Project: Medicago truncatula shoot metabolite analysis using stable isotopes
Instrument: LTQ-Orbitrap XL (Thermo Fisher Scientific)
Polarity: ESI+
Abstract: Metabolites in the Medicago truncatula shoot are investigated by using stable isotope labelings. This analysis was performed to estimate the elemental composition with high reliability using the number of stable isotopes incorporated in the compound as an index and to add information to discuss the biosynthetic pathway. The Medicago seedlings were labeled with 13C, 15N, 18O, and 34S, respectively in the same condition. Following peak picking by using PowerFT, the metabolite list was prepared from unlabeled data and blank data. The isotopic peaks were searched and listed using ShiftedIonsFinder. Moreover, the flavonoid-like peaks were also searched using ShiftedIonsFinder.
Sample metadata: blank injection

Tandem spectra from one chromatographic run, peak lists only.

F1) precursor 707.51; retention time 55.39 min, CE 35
BEGIN PEAKS
x=377.32 y=1.00
x=378.34 y=0.12
x=587.44 y=0.05
x=593.48 y=0.07
x=632.68 y=0.09
x=647.54 y=0.05
x=663.65 y=0.07
x=688.94 y=0.12
x=689.67 y=0.72
x=690.92 y=0.14
END PEAKS

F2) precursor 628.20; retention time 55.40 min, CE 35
BEGIN PEAKS
x=207.13 y=0.13
x=223.08 y=0.34
x=266.99 y=0.14
x=355.16 y=0.48
x=371.12 y=1.00
x=445.07 y=0.33
x=529.38 y=0.22
x=592.78 y=0.37
x=609.55 y=0.69
x=610.43 y=0.20
END PEAKS

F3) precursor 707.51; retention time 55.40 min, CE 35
BEGIN PEAKS
x=303.36 y=0.09
x=377.35 y=0.17
x=378.30 y=0.18
x=379.30 y=0.14
x=581.62 y=0.07
x=595.55 y=0.08
x=611.57 y=0.14
x=691.08 y=0.56
x=691.68 y=1.00
x=692.72 y=0.21
END PEAKS

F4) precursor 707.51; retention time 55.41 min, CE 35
BEGIN PEAKS
x=377.26 y=1.00
x=378.42 y=0.26
x=379.41 y=0.10
x=453.53 y=0.04
x=648.79 y=0.07
x=661.78 y=0.05
x=663.33 y=0.08
x=689.67 y=0.44
x=690.80 y=0.20
x=691.64 y=0.73
END PEAKS

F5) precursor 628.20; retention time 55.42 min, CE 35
BEGIN PEAKS
x=207.08 y=0.15
x=223.04 y=0.36
x=267.22 y=0.05
x=355.18 y=0.32
x=371.05 y=1.00
x=388.67 y=0.05
x=444.98 y=0.36
x=592.79 y=0.33
x=609.32 y=0.07
x=610.35 y=0.07
END PEAKS

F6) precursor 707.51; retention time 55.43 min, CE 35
BEGIN PEAKS
x=353.24 y=0.05
x=377.33 y=1.00
x=378.34 y=0.08
x=633.37 y=0.10
x=646.64 y=0.08
x=649.61 y=0.08
x=675.66 y=0.07
x=688.50 y=0.20
x=689.63 y=0.74
x=691.63 y=0.16
END PEAKS

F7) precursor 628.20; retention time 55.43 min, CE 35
BEGIN PEAKS
x=317.32 y=0.21
x=371.07 y=0.19
x=371.99 y=0.25
x=517.36 y=0.16
x=531.56 y=0.16
x=541.30 y=0.17
x=571.49 y=0.20
x=593.92 y=0.19
x=610.36 y=0.32
x=611.31 y=1.00
END PEAKS

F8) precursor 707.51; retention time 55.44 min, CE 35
BEGIN PEAKS
x=377.39 y=0.09
x=378.38 y=0.11
x=379.33 y=0.11
x=581.59 y=0.07
x=611.59 y=0.07
x=623.58 y=0.06
x=651.72 y=0.07
x=690.65 y=0.13
x=691.63 y=1.00
x=692.61 y=0.15
END PEAKS

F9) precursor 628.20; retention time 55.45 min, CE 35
BEGIN PEAKS
x=207.13 y=0.15
x=223.08 y=0.36
x=240.67 y=0.06
x=267.07 y=0.05
x=355.08 y=0.34
x=370.98 y=1.00
x=444.97 y=0.35
x=592.73 y=0.37
x=609.52 y=0.05
x=610.40 y=0.08
END PEAKS

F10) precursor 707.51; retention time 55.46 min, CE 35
BEGIN PEAKS
x=377.37 y=1.00
x=378.43 y=0.13
x=565.50 y=0.06
x=575.22 y=0.08
x=619.31 y=0.06
x=646.62 y=0.12
x=688.83 y=0.15
x=689.65 y=0.33
x=690.62 y=0.08
x=691.64 y=0.07
END PEAKS

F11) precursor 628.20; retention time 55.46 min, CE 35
BEGIN PEAKS
x=223.15 y=0.37
x=317.21 y=0.29
x=371.03 y=0.43
x=372.14 y=0.88
x=516.54 y=0.30
x=531.61 y=0.29
x=571.45 y=0.37
x=593.87 y=0.38
x=610.85 y=0.91
x=611.55 y=1.00
END PEAKS

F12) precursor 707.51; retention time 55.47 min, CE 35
BEGIN PEAKS
x=377.31 y=0.14
x=378.33 y=0.12
x=379.37 y=0.13
x=581.46 y=0.05
x=597.76 y=0.05
x=609.69 y=0.07
x=611.48 y=0.13
x=690.87 y=0.17
x=691.65 y=1.00
x=692.73 y=0.14
END PEAKS

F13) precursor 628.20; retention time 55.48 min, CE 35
BEGIN PEAKS
x=207.14 y=0.16
x=223.06 y=0.41
x=355.09 y=0.39
x=370.54 y=0.11
x=371.17 y=1.00
x=445.01 y=0.43
x=592.74 y=0.44
x=608.64 y=0.06
x=609.65 y=0.08
x=610.47 y=0.07
END PEAKS

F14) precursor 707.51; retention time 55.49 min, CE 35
BEGIN PEAKS
x=375.33 y=0.07
x=377.40 y=1.00
x=378.41 y=0.09
x=450.26 y=0.06
x=519.49 y=0.07
x=661.64 y=0.07
x=688.39 y=0.08
x=689.63 y=0.56
x=690.55 y=0.12
x=691.58 y=0.11
END PEAKS

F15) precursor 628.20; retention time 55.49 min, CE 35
BEGIN PEAKS
x=317.30 y=0.37
x=355.13 y=0.19
x=371.27 y=0.41
x=372.18 y=0.20
x=569.57 y=0.23
x=571.51 y=0.28
x=593.60 y=0.37
x=596.62 y=0.20
x=610.59 y=0.56
x=611.47 y=1.00
END PEAKS

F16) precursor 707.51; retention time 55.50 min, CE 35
BEGIN PEAKS
x=377.24 y=0.17
x=378.38 y=0.08
x=379.31 y=0.11
x=581.56 y=0.08
x=597.49 y=0.08
x=611.56 y=0.13
x=623.54 y=0.10
x=690.92 y=0.21
x=691.62 y=1.00
x=692.69 y=0.17
END PEAKS

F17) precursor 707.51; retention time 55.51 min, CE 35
BEGIN PEAKS
x=377.28 y=1.00
x=378.42 y=0.28
x=379.43 y=0.06
x=507.81 y=0.04
x=553.46 y=0.05
x=579.69 y=0.03
x=595.69 y=0.06
x=689.54 y=0.43
x=690.73 y=0.32
x=691.63 y=0.63
END PEAKS

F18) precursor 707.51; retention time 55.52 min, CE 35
BEGIN PEAKS
x=377.34 y=1.00
x=378.30 y=0.15
x=607.53 y=0.15
x=653.34 y=0.15
x=654.52 y=0.15
x=671.20 y=0.15
x=687.68 y=0.18
x=688.97 y=0.31
x=689.69 y=0.54
x=690.53 y=0.34
END PEAKS

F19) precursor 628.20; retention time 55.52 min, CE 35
BEGIN PEAKS
x=207.15 y=0.14
x=223.12 y=0.24
x=355.17 y=0.47
x=371.15 y=0.85
x=444.91 y=0.40
x=529.41 y=0.28
x=592.68 y=0.29
x=595.64 y=0.24
x=609.53 y=1.00
x=610.66 y=0.40
END PEAKS

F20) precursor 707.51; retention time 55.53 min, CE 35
BEGIN PEAKS
x=303.43 y=0.09
x=377.33 y=0.10
x=378.35 y=0.16
x=379.45 y=0.23
x=581.67 y=0.12
x=609.64 y=0.13
x=611.58 y=0.10
x=691.07 y=0.62
x=691.68 y=1.00
x=692.62 y=0.26
END PEAKS

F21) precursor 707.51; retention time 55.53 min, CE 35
BEGIN PEAKS
x=377.30 y=1.00
x=378.24 y=0.16
x=447.43 y=0.05
x=623.29 y=0.04
x=645.49 y=0.05
x=662.58 y=0.06
x=689.53 y=0.46
x=690.59 y=0.28
x=691.59 y=0.38
x=692.41 y=0.07
END PEAKS

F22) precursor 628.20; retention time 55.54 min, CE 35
BEGIN PEAKS
x=355.31 y=0.33
x=370.98 y=0.30
x=371.97 y=0.56
x=531.61 y=0.30
x=555.49 y=0.23
x=569.57 y=0.26
x=571.61 y=0.33
x=593.86 y=0.44
x=610.47 y=0.97
x=611.35 y=1.00
END PEAKS

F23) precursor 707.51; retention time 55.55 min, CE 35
BEGIN PEAKS
x=377.30 y=1.00
x=378.29 y=0.27
x=379.33 y=0.16
x=475.47 y=0.18
x=577.40 y=0.14
x=649.75 y=0.17
x=687.56 y=0.21
x=689.59 y=0.92
x=690.59 y=0.57
x=691.53 y=0.24
END PEAKS

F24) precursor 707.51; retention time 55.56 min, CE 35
BEGIN PEAKS
x=303.29 y=0.05
x=377.34 y=0.08
x=378.36 y=0.08
x=379.48 y=0.13
x=581.59 y=0.06
x=597.60 y=0.07
x=611.56 y=0.06
x=690.59 y=0.12
x=691.63 y=1.00
x=692.65 y=0.15
END PEAKS

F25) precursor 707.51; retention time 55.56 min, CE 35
BEGIN PEAKS
x=377.37 y=1.00
x=378.33 y=0.20
x=379.35 y=0.07
x=623.48 y=0.12
x=648.49 y=0.05
x=661.58 y=0.07
x=663.69 y=0.07
x=689.52 y=0.54
x=690.62 y=0.30
x=691.66 y=0.54
END PEAKS

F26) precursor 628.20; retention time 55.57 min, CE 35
BEGIN PEAKS
x=223.17 y=0.21
x=355.31 y=0.34
x=371.18 y=0.62
x=445.04 y=0.25
x=529.52 y=0.42
x=592.84 y=0.28
x=595.62 y=0.20
x=609.56 y=1.00
x=610.54 y=0.28
x=611.36 y=0.15
END PEAKS

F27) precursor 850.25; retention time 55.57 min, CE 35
BEGIN PEAKS
x=281.11 y=0.46
x=355.23 y=1.00
x=371.13 y=0.29
x=444.95 y=0.32
x=761.58 y=0.20
x=764.51 y=0.23
x=814.16 y=0.19
x=814.78 y=0.73
x=831.54 y=0.34
x=832.45 y=0.34
END PEAKS

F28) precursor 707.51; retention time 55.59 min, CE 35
BEGIN PEAKS
x=377.34 y=1.00
x=505.66 y=0.17
x=645.69 y=0.18
x=653.26 y=0.33
x=671.36 y=0.20
x=687.60 y=0.31
x=688.57 y=0.49
x=689.63 y=0.69
x=690.62 y=0.35
x=691.70 y=0.21
END PEAKS

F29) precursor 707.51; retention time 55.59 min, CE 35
BEGIN PEAKS
x=377.38 y=0.13
x=378.37 y=0.06
x=379.35 y=0.14
x=581.54 y=0.07
x=597.58 y=0.10
x=611.56 y=0.09
x=651.66 y=0.05
x=690.90 y=0.26
x=691.63 y=1.00
x=692.56 y=0.11
END PEAKS

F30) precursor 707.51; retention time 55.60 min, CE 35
BEGIN PEAKS
x=377.27 y=1.00
x=378.36 y=0.21
x=379.39 y=0.07
x=507.58 y=0.08
x=535.24 y=0.04
x=623.64 y=0.05
x=689.56 y=0.38
x=690.57 y=0.29
x=691.58 y=0.51
x=692.60 y=0.04
END PEAKS

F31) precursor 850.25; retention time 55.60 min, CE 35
BEGIN PEAKS
x=281.23 y=0.40
x=355.17 y=1.00
x=371.13 y=0.31
x=429.05 y=0.26
x=445.00 y=0.23
x=503.02 y=0.43
x=775.77 y=0.23
x=814.71 y=0.85
x=831.48 y=0.54
x=832.56 y=0.32
END PEAKS

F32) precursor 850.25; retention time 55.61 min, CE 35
BEGIN PEAKS
x=355.12 y=1.00
x=356.21 y=0.56
x=430.18 y=0.36
x=520.22 y=0.32
x=637.33 y=0.47
x=765.42 y=0.34
x=805.46 y=0.39
x=815.01 y=0.61
x=815.91 y=0.92
x=832.81 y=0.61
END PEAKS

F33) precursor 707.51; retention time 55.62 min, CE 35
BEGIN PEAKS
x=377.43 y=1.00
x=378.28 y=0.13
x=451.33 y=0.12
x=661.92 y=0.23
x=672.14 y=0.13
x=687.70 y=0.37
x=688.58 y=0.18
x=689.50 y=0.77
x=690.44 y=0.14
x=691.62 y=0.34
END PEAKS

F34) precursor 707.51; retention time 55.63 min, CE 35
BEGIN PEAKS
x=377.38 y=0.09
x=378.31 y=0.13
x=379.39 y=0.12
x=581.55 y=0.07
x=595.47 y=0.06
x=611.36 y=0.07
x=623.50 y=0.09
x=690.74 y=0.17
x=691.57 y=1.00
x=692.59 y=0.11
END PEAKS

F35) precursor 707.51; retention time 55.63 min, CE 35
BEGIN PEAKS
x=377.40 y=1.00
x=378.39 y=0.12
x=379.49 y=0.05
x=479.09 y=0.05
x=480.34 y=0.05
x=553.67 y=0.05
x=689.55 y=0.31
x=690.74 y=0.26
x=691.60 y=0.44
x=692.63 y=0.13
END PEAKS

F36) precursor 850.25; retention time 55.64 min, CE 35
BEGIN PEAKS
x=281.07 y=0.19
x=355.14 y=0.66
x=371.09 y=0.31
x=445.14 y=0.27
x=576.30 y=0.18
x=764.15 y=0.21
x=789.57 y=0.26
x=803.67 y=0.22
x=814.56 y=1.00
x=831.62 y=0.54
END PEAKS

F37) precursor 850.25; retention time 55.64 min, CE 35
BEGIN PEAKS
x=281.22 y=0.28
x=355.20 y=1.00
x=356.17 y=0.23
x=371.30 y=0.22
x=637.31 y=0.17
x=805.52 y=0.24
x=814.53 y=0.40
x=815.60 y=0.35
x=832.79 y=0.37
x=833.49 y=0.17
END PEAKS

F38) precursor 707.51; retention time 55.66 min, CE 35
BEGIN PEAKS
x=377.36 y=1.00
x=378.42 y=0.24
x=609.42 y=0.18
x=621.30 y=0.16
x=645.64 y=0.14
x=687.61 y=0.37
x=688.49 y=0.15
x=689.49 y=0.70
x=690.59 y=0.36
x=705.53 y=0.12
END PEAKS

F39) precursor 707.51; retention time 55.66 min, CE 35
BEGIN PEAKS
x=303.35 y=0.05
x=377.33 y=0.09
x=378.49 y=0.07
x=379.44 y=0.12
x=581.59 y=0.08
x=611.55 y=0.07
x=623.56 y=0.08
x=690.79 y=0.16
x=691.59 y=1.00
x=692.66 y=0.12
END PEAKS

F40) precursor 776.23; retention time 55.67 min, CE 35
BEGIN PEAKS
x=281.17 y=0.31
x=353.21 y=0.21
x=355.28 y=0.28
x=429.07 y=0.49
x=503.01 y=0.69
x=715.80 y=0.38
x=739.91 y=0.29
x=740.65 y=1.00
x=757.65 y=0.96
x=758.55 y=0.37
END PEAKS

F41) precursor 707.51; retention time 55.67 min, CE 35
BEGIN PEAKS
x=377.38 y=1.00
x=378.40 y=0.19
x=477.39 y=0.06
x=620.42 y=0.07
x=623.43 y=0.09
x=648.51 y=0.11
x=689.52 y=0.86
x=690.56 y=0.58
x=691.71 y=0.73
x=692.65 y=0.06
END PEAKS

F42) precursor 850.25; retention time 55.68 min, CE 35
BEGIN PEAKS
x=281.24 y=0.30
x=340.93 y=0.27
x=355.17 y=0.90
x=371.04 y=0.27
x=445.00 y=0.30
x=719.51 y=0.14
x=764.52 y=0.25
x=789.47 y=0.15
x=814.50 y=1.00
x=831.79 y=0.25
END PEAKS

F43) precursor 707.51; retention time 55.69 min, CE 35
BEGIN PEAKS
x=377.25 y=1.00
x=378.22 y=0.16
x=609.67 y=0.15
x=647.55 y=0.22
x=671.33 y=0.15
x=687.71 y=0.32
x=688.67 y=0.27
x=689.67 y=0.46
x=690.62 y=0.20
x=691.56 y=0.22
END PEAKS

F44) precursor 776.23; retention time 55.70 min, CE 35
BEGIN PEAKS
x=281.18 y=0.48
x=370.93 y=0.18
x=428.92 y=0.18
x=503.03 y=0.28
x=701.52 y=0.14
x=715.62 y=0.20
x=739.35 y=0.18
x=740.58 y=1.00
x=757.58 y=0.52
x=758.45 y=0.26
END PEAKS

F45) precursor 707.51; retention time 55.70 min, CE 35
BEGIN PEAKS
x=303.40 y=0.06
x=377.34 y=0.12
x=378.39 y=0.12
x=379.34 y=0.13
x=581.62 y=0.10
x=611.54 y=0.09
x=623.48 y=0.09
x=690.75 y=0.25
x=691.61 y=1.00
x=692.55 y=0.12
END PEAKS

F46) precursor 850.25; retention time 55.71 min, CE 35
BEGIN PEAKS
x=267.14 y=0.18
x=281.15 y=0.36
x=355.24 y=0.79
x=445.02 y=0.16
x=571.25 y=0.16
x=764.67 y=0.20
x=775.74 y=0.25
x=814.55 y=1.00
x=831.54 y=0.51
x=832.72 y=0.19
END PEAKS

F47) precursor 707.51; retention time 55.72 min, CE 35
BEGIN PEAKS
x=377.35 y=1.00
x=378.43 y=0.22
x=453.64 y=0.05
x=507.61 y=0.07
x=661.76 y=0.09
x=662.93 y=0.09
x=663.61 y=0.05
x=689.58 y=0.59
x=690.58 y=0.31
x=691.60 y=0.74
END PEAKS

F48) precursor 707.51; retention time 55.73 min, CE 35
BEGIN PEAKS
x=377.27 y=1.00
x=378.39 y=0.22
x=645.67 y=0.13
x=653.53 y=0.17
x=671.58 y=0.24
x=687.59 y=0.20
x=688.58 y=0.24
x=689.35 y=0.66
x=690.57 y=0.31
x=691.58 y=0.25
END PEAKS

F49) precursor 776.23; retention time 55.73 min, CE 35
BEGIN PEAKS
x=281.19 y=0.20
x=341.16 y=0.10
x=371.12 y=0.16
x=429.10 y=0.22
x=502.96 y=0.36
x=518.89 y=0.12
x=715.62 y=0.21
x=740.72 y=1.00
x=757.54 y=0.44
x=758.77 y=0.13
END PEAKS

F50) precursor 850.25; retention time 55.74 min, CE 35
BEGIN PEAKS
x=281.31 y=0.29
x=355.16 y=1.00
x=429.12 y=0.28
x=444.96 y=0.30
x=502.84 y=0.26
x=576.21 y=0.24
x=661.57 y=0.23
x=814.30 y=0.83
x=831.57 y=0.47
x=832.71 y=0.28
END PEAKS

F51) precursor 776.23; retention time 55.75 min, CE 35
BEGIN PEAKS
x=281.12 y=0.33
x=371.01 y=0.24
x=429.10 y=0.22
x=504.07 y=0.47
x=589.63 y=0.31
x=716.87 y=0.27
x=740.95 y=0.25
x=741.70 y=1.00
x=758.48 y=0.42
x=759.49 y=0.35
END PEAKS

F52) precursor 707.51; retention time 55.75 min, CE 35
BEGIN PEAKS
x=303.43 y=0.07
x=377.38 y=0.07
x=378.37 y=0.08
x=379.42 y=0.09
x=581.66 y=0.06
x=597.72 y=0.05
x=611.50 y=0.05
x=651.58 y=0.04
x=691.53 y=1.00
x=692.62 y=0.08
END PEAKS

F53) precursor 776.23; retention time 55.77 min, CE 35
BEGIN PEAKS
x=281.14 y=0.62
x=296.95 y=0.14
x=341.17 y=0.15
x=355.19 y=0.29
x=370.97 y=0.49
x=428.98 y=0.50
x=445.15 y=0.44
x=502.97 y=0.95
x=518.88 y=0.24
x=740.61 y=1.00
END PEAKS

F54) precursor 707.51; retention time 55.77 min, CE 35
BEGIN PEAKS
x=376.75 y=0.11
x=377.44 y=0.78
x=433.64 y=0.08
x=505.66 y=0.08
x=595.66 y=0.18
x=632.09 y=0.08
x=647.56 y=0.13
x=689.40 y=1.00
x=690.57 y=0.14
x=691.74 y=0.13
END PEAKS

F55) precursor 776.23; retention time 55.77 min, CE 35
BEGIN PEAKS
x=281.19 y=0.49
x=282.12 y=0.30
x=371.41 y=0.27
x=437.35 y=0.26
x=503.04 y=0.21
x=503.95 y=0.35
x=589.58 y=0.28
x=741.65 y=1.00
x=758.58 y=0.25
x=759.52 y=0.60
END PEAKS

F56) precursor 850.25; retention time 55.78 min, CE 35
BEGIN PEAKS
x=341.11 y=0.16
x=355.16 y=0.95
x=371.03 y=0.20
x=445.05 y=0.19
x=502.77 y=0.19
x=637.32 y=0.18
x=764.55 y=0.30
x=813.95 y=0.53
x=814.75 y=1.00
x=831.62 y=0.22
END PEAKS

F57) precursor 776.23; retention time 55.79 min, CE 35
BEGIN PEAKS
x=281.17 y=0.17
x=283.28 y=0.15
x=371.00 y=0.13
x=429.02 y=0.17
x=431.13 y=0.18
x=504.93 y=0.30
x=717.45 y=0.18
x=719.44 y=0.17
x=742.53 y=1.00
x=759.55 y=0.15
END PEAKS

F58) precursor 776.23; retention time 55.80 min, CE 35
BEGIN PEAKS
x=281.11 y=0.53
x=297.00 y=0.13
x=341.07 y=0.12
x=355.20 y=0.24
x=371.01 y=0.39
x=429.09 y=0.41
x=445.01 y=0.36
x=502.90 y=0.74
x=518.89 y=0.15
x=740.57 y=1.00
END PEAKS

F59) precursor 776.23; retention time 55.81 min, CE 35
BEGIN PEAKS
x=281.16 y=0.32
x=355.09 y=0.22
x=372.09 y=0.21
x=502.82 y=0.24
x=503.98 y=0.35
x=665.70 y=0.22
x=741.26 y=1.00
x=741.88 y=0.66
x=758.59 y=0.39
x=759.53 y=0.33
END PEAKS

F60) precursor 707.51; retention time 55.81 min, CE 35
BEGIN PEAKS
x=377.36 y=1.00
x=378.40 y=0.14
x=433.37 y=0.07
x=595.75 y=0.07
x=649.11 y=0.07
x=675.94 y=0.07
x=688.92 y=0.08
x=689.60 y=0.63
x=690.67 y=0.08
x=691.54 y=0.09
END PEAKS

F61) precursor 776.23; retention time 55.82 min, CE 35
BEGIN PEAKS
x=281.12 y=0.22
x=371.09 y=0.22
x=503.11 y=0.23
x=504.27 y=0.36
x=505.11 y=0.47
x=665.57 y=0.20
x=719.56 y=0.25
x=741.84 y=0.48
x=742.80 y=1.00
x=759.64 y=0.35
END PEAKS

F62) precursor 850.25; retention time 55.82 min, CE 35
BEGIN PEAKS
x=355.25 y=1.00
x=371.03 y=0.26
x=429.14 y=0.25
x=764.82 y=0.18
x=765.73 y=0.19
x=789.65 y=0.25
x=814.14 y=0.44
x=814.76 y=0.52
x=831.83 y=0.31
x=832.86 y=0.18
END PEAKS

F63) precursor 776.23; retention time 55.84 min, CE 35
BEGIN PEAKS
x=281.11 y=0.58
x=341.10 y=0.14
x=355.08 y=0.27
x=371.03 y=0.42
x=429.09 y=0.44
x=445.01 y=0.37
x=502.93 y=0.76
x=518.89 y=0.19
x=739.78 y=0.13
x=740.64 y=1.00
END PEAKS

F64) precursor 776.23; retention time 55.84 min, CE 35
BEGIN PEAKS
x=281.13 y=0.45
x=354.99 y=0.22
x=370.95 y=0.21
x=444.93 y=0.17
x=446.09 y=0.19
x=503.86 y=0.45
x=520.59 y=0.17
x=741.58 y=1.00
x=758.69 y=0.30
x=759.66 y=0.33
END PEAKS

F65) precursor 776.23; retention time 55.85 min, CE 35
BEGIN PEAKS
x=281.18 y=0.41
x=431.03 y=0.28
x=447.22 y=0.34
x=505.10 y=0.56
x=521.11 y=0.27
x=719.54 y=0.34
x=741.31 y=0.25
x=742.25 y=0.68
x=742.87 y=1.00
x=759.69 y=0.49
END PEAKS

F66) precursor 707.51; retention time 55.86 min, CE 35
BEGIN PEAKS
x=377.30 y=1.00
x=378.36 y=0.15
x=533.46 y=0.06
x=537.55 y=0.06
x=595.72 y=0.06
x=647.50 y=0.14
x=661.64 y=0.06
x=688.85 y=0.13
x=689.56 y=0.54
x=690.67 y=0.11
END PEAKS

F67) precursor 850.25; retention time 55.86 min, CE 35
BEGIN PEAKS
x=281.12 y=0.25
x=341.18 y=0.23
x=355.06 y=0.91
x=370.81 y=0.19
x=761.72 y=0.18
x=764.67 y=0.36
x=789.62 y=0.19
x=814.60 y=1.00
x=831.61 y=0.59
x=832.65 y=0.25
END PEAKS

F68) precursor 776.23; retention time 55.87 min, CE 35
BEGIN PEAKS
x=281.14 y=0.66
x=296.98 y=0.15
x=355.18 y=0.27
x=371.02 y=0.47
x=429.03 y=0.51
x=445.08 y=0.38
x=502.90 y=0.92
x=518.93 y=0.22
x=740.02 y=0.19
x=740.68 y=1.00
END PEAKS

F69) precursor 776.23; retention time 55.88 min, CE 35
BEGIN PEAKS
x=281.20 y=0.84
x=503.99 y=0.92
x=520.28 y=0.71
x=521.50 y=0.61
x=585.66 y=0.48
x=665.36 y=0.69
x=717.79 y=0.65
x=719.73 y=0.47
x=741.67 y=1.00
x=759.76 y=0.96
END PEAKS

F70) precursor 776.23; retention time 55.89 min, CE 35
BEGIN PEAKS
x=281.23 y=0.29
x=283.19 y=0.24
x=370.99 y=0.23
x=428.97 y=0.22
x=431.09 y=0.23
x=504.04 y=0.28
x=505.05 y=0.44
x=741.17 y=0.30
x=742.17 y=1.00
x=742.78 y=0.97
END PEAKS

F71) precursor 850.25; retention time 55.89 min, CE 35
BEGIN PEAKS
x=267.15 y=0.21
x=281.18 y=0.15
x=355.13 y=0.37
x=445.17 y=0.20
x=503.05 y=0.21
x=576.99 y=0.15
x=765.52 y=0.15
x=814.57 y=1.00
x=831.51 y=0.28
x=832.48 y=0.18
END PEAKS

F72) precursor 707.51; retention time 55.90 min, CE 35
BEGIN PEAKS
x=377.30 y=1.00
x=453.28 y=0.10
x=575.53 y=0.12
x=643.38 y=0.08
x=647.04 y=0.12
x=661.46 y=0.14
x=688.54 y=0.16
x=689.57 y=0.80
x=690.51 y=0.15
x=691.64 y=0.09
END PEAKS

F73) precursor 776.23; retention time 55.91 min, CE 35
BEGIN PEAKS
x=281.16 y=0.57
x=297.15 y=0.11
x=341.22 y=0.16
x=355.21 y=0.31
x=371.15 y=0.40
x=429.05 y=0.46
x=444.97 y=0.40
x=502.96 y=0.77
x=518.87 y=0.21
x=740.61 y=1.00
END PEAKS

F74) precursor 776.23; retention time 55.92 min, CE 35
BEGIN PEAKS
x=281.21 y=0.30
x=504.25 y=0.25
x=589.67 y=0.38
x=691.64 y=0.19
x=702.96 y=0.19
x=716.31 y=0.31
x=718.60 y=0.26
x=742.00 y=0.61
x=757.30 y=0.19
x=759.22 y=1.00
END PEAKS

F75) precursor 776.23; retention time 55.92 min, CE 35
BEGIN PEAKS
x=281.09 y=0.28
x=282.07 y=0.14
x=429.02 y=0.12
x=431.17 y=0.15
x=502.99 y=0.14
x=504.13 y=0.26
x=504.93 y=0.26
x=741.66 y=0.41
x=742.61 y=1.00
x=759.51 y=0.12
END PEAKS

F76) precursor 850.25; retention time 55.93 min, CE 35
BEGIN PEAKS
x=281.21 y=0.33
x=341.11 y=0.16
x=355.22 y=0.85
x=371.18 y=0.43
x=428.98 y=0.29
x=445.07 y=0.48
x=513.37 y=0.24
x=814.50 y=1.00
x=831.68 y=0.32
x=832.76 y=0.22
END PEAKS

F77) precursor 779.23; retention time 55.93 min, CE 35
BEGIN PEAKS
x=431.19 y=0.24
x=504.28 y=0.26
x=505.97 y=0.49
x=573.43 y=0.26
x=667.65 y=0.62
x=719.52 y=0.40
x=743.07 y=0.78
x=743.83 y=1.00
x=760.70 y=0.24
x=761.73 y=0.39
END PEAKS

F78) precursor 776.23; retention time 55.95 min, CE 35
BEGIN PEAKS
x=281.13 y=0.71
x=341.16 y=0.13
x=355.15 y=0.36
x=370.99 y=0.47
x=429.03 y=0.56
x=444.98 y=0.43
x=502.93 y=0.92
x=518.90 y=0.23
x=739.96 y=0.20
x=740.69 y=1.00
END PEAKS

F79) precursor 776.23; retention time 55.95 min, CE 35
BEGIN PEAKS
x=281.24 y=0.23
x=282.25 y=0.39
x=371.10 y=0.21
x=372.11 y=0.17
x=430.20 y=0.25
x=444.80 y=0.17
x=445.98 y=0.14
x=502.92 y=0.23
x=503.80 y=0.36
x=741.61 y=1.00
END PEAKS

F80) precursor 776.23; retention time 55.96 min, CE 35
BEGIN PEAKS
x=281.11 y=0.33
x=283.20 y=0.17
x=371.09 y=0.16
x=429.01 y=0.17
x=431.06 y=0.21
x=447.05 y=0.16
x=502.96 y=0.16
x=505.01 y=0.36
x=742.08 y=0.37
x=742.79 y=1.00
END PEAKS

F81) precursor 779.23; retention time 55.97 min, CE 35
BEGIN PEAKS
x=281.21 y=0.22
x=283.07 y=0.23
x=431.05 y=0.17
x=503.89 y=0.19
x=504.99 y=0.35
x=506.00 y=0.58
x=719.48 y=0.34
x=743.35 y=1.00
x=744.03 y=0.40
x=760.69 y=0.24
END PEAKS

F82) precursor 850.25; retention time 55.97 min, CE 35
BEGIN PEAKS
x=281.24 y=0.36
x=355.22 y=0.95
x=370.93 y=0.19
x=429.07 y=0.19
x=444.96 y=0.41
x=502.89 y=0.32
x=764.50 y=0.26
x=814.70 y=1.00
x=831.62 y=0.47
x=832.58 y=0.24
END PEAKS

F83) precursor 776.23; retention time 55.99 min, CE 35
BEGIN PEAKS
x=281.17 y=0.63
x=341.09 y=0.14
x=355.08 y=0.29
x=371.02 y=0.46
x=429.05 y=0.51
x=445.06 y=0.39
x=502.94 y=0.90
x=518.90 y=0.21
x=739.98 y=0.21
x=740.73 y=1.00
END PEAKS

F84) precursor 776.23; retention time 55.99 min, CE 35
BEGIN PEAKS
x=281.15 y=0.37
x=282.27 y=0.26
x=371.02 y=0.31
x=430.05 y=0.27
x=446.00 y=0.25
x=503.00 y=0.26
x=503.99 y=0.49
x=740.98 y=0.30
x=741.80 y=1.00
x=759.60 y=0.38
END PEAKS

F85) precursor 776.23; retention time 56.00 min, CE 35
BEGIN PEAKS
x=281.12 y=0.48
x=282.10 y=0.18
x=371.09 y=0.23
x=430.03 y=0.21
x=446.10 y=0.18
x=502.94 y=0.33
x=504.04 y=0.43
x=505.11 y=0.30
x=741.67 y=1.00
x=742.67 y=0.92
END PEAKS

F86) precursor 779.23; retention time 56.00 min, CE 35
BEGIN PEAKS
x=281.16 y=0.26
x=283.15 y=0.21
x=446.23 y=0.15
x=503.89 y=0.26
x=505.04 y=0.18
x=679.69 y=0.17
x=719.63 y=0.25
x=733.55 y=0.14
x=743.70 y=1.00
x=761.44 y=0.15
END PEAKS

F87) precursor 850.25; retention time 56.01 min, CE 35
BEGIN PEAKS
x=281.12 y=0.17
x=341.16 y=0.19
x=355.12 y=1.00
x=371.02 y=0.27
x=429.12 y=0.29
x=445.09 y=0.25
x=503.20 y=0.24
x=814.07 y=0.31
x=814.82 y=0.79
x=831.82 y=0.42
END PEAKS

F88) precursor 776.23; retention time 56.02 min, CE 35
BEGIN PEAKS
x=281.11 y=0.62
x=297.10 y=0.16
x=341.12 y=0.17
x=355.20 y=0.24
x=371.01 y=0.49
x=429.06 y=0.46
x=444.97 y=0.39
x=502.95 y=0.85
x=518.93 y=0.23
x=740.60 y=1.00
END PEAKS

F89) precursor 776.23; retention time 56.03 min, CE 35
BEGIN PEAKS
x=281.14 y=0.29
x=429.01 y=0.27
x=430.25 y=0.23
x=503.31 y=0.30
x=504.18 y=0.63
x=703.21 y=0.26
x=717.81 y=0.25
x=741.57 y=1.00
x=758.68 y=0.29
x=759.63 y=0.34
END PEAKS

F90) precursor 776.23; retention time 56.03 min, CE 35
BEGIN PEAKS
x=281.13 y=0.32
x=282.21 y=0.18
x=370.94 y=0.20
x=428.98 y=0.17
x=445.95 y=0.19
x=503.11 y=0.23
x=504.06 y=0.23
x=505.04 y=0.17
x=741.75 y=1.00
x=742.82 y=0.43
END PEAKS

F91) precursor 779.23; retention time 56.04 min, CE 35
BEGIN PEAKS
x=281.16 y=0.19
x=430.17 y=0.21
x=505.89 y=0.20
x=610.36 y=0.31
x=667.59 y=0.27
x=718.80 y=0.20
x=719.54 y=0.19
x=743.59 y=1.00
x=760.53 y=0.21
x=761.70 y=0.30
END PEAKS

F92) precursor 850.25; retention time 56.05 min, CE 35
BEGIN PEAKS
x=325.17 y=0.14
x=355.04 y=0.67
x=371.06 y=0.32
x=429.07 y=0.19
x=445.10 y=0.25
x=502.82 y=0.28
x=764.59 y=0.19
x=765.42 y=0.13
x=814.41 y=1.00
x=831.54 y=0.37
END PEAKS

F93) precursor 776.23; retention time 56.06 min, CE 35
BEGIN PEAKS
x=281.17 y=0.59
x=297.06 y=0.14
x=355.14 y=0.26
x=371.05 y=0.44
x=429.06 y=0.47
x=445.02 y=0.37
x=502.95 y=0.88
x=518.87 y=0.17
x=739.99 y=0.16
x=740.71 y=1.00
END PEAKS

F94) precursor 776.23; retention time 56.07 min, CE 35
BEGIN PEAKS
x=281.04 y=0.20
x=282.21 y=0.28
x=371.35 y=0.24
x=428.97 y=0.23
x=430.05 y=0.24
x=502.94 y=0.25
x=504.08 y=0.43
x=521.40 y=0.19
x=741.60 y=1.00
x=759.73 y=0.30
END PEAKS

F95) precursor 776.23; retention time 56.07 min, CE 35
BEGIN PEAKS
x=281.14 y=0.27
x=371.00 y=0.22
x=429.10 y=0.18
x=430.06 y=0.25
x=446.10 y=0.15
x=502.92 y=0.24
x=504.06 y=0.31
x=740.83 y=0.16
x=741.72 y=1.00
x=742.70 y=0.51
END PEAKS

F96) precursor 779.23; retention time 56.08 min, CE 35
BEGIN PEAKS
x=281.30 y=0.20
x=282.10 y=0.15
x=373.29 y=0.15
x=432.08 y=0.16
x=503.98 y=0.23
x=504.92 y=0.21
x=505.98 y=0.23
x=610.51 y=0.17
x=719.12 y=0.23
x=743.73 y=1.00
END PEAKS

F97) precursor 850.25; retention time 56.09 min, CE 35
BEGIN PEAKS
x=281.20 y=0.52
x=355.26 y=0.71
x=371.08 y=0.21
x=761.46 y=0.19
x=764.66 y=0.21
x=765.72 y=0.19
x=814.08 y=0.25
x=814.75 y=1.00
x=831.69 y=0.28
x=832.84 y=0.27
END PEAKS

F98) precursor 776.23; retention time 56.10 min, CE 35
BEGIN PEAKS
x=281.10 y=0.68
x=341.12 y=0.17
x=355.09 y=0.23
x=371.01 y=0.52
x=428.99 y=0.51
x=445.02 y=0.41
x=502.95 y=0.87
x=518.89 y=0.22
x=739.81 y=0.18
x=740.61 y=1.00
END PEAKS

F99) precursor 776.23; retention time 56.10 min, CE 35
BEGIN PEAKS
x=281.23 y=0.38
x=282.12 y=0.20
x=371.04 y=0.29
x=372.03 y=0.17
x=429.37 y=0.22
x=446.06 y=0.21
x=503.81 y=0.57
x=717.61 y=0.18
x=741.49 y=1.00
x=742.22 y=0.27
END PEAKS

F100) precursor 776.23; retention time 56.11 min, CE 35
BEGIN PEAKS
x=281.18 y=0.39
x=283.21 y=0.18
x=371.02 y=0.21
x=429.03 y=0.20
x=431.06 y=0.21
x=503.10 y=0.23
x=504.20 y=0.38
x=504.96 y=0.34
x=742.16 y=1.00
x=742.93 y=0.66
END PEAKS
